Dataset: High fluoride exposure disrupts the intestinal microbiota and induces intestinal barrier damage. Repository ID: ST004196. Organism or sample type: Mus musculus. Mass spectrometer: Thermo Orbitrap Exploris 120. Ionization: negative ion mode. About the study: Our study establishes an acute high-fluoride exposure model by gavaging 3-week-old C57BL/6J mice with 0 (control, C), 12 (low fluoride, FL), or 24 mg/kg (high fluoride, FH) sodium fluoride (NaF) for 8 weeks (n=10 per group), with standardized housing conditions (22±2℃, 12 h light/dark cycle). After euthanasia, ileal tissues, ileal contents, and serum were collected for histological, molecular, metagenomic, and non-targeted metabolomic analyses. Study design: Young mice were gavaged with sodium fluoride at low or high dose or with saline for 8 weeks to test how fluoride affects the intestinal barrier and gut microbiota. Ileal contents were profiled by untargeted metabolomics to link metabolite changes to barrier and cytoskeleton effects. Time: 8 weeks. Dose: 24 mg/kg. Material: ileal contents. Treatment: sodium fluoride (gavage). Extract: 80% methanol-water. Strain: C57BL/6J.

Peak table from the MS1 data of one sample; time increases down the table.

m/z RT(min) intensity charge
443.2560 4.68 2.9e6 -
90.3933 4.68 2.2e6 -
705.9044 4.68 1.5e6 -
118.9266 4.68 7.0e5 -
504.3333 4.68 6.4e5 -
851.5336 4.69 1.9e6 1
100.5074 4.69 1.6e6 -
353.2318 4.69 1.0e6 -
496.2966 4.69 9.8e5 -
100.6190 4.69 8.8e5 -
90.6192 4.69 2.3e6 -
441.1940 4.69 1.0e6 -
115.9204 4.70 3.2e6 -
815.0593 4.70 1.7e6 -
908.0355 4.70 1.7e6 1
90.7307 4.70 1.4e6 -
592.1978 4.70 1.1e6 -
445.2519 4.70 1.1e6 -
499.2428 4.70 2.8e6 -
389.1622 4.70 2.8e6 -
939.5818 4.70 2.0e6 1
444.2583 4.70 1.2e6 -
100.7315 4.70 1.2e6 -
124.8236 4.70 8.4e5 -
492.7630 4.70 5.6e5 -
595.2737 4.71 2.1e6 -
415.1779 4.71 1.3e6 -
696.9039 4.71 7.5e5 -
911.4986 4.71 3.9e6 1
327.2167 4.71 3.5e6 1
501.2612 4.71 3.1e6 2
124.5734 4.71 2.7e6 -
499.2525 4.71 2.3e6 -
410.2352 4.71 1.0e6 -
446.2886 4.71 8.1e5 -
455.1741 4.71 7.6e5 -
538.2849 4.71 7.5e5 -
386.2361 4.71 3.2e6 -
517.2802 4.71 9.0e5 -
647.3409 4.72 3.7e6 1
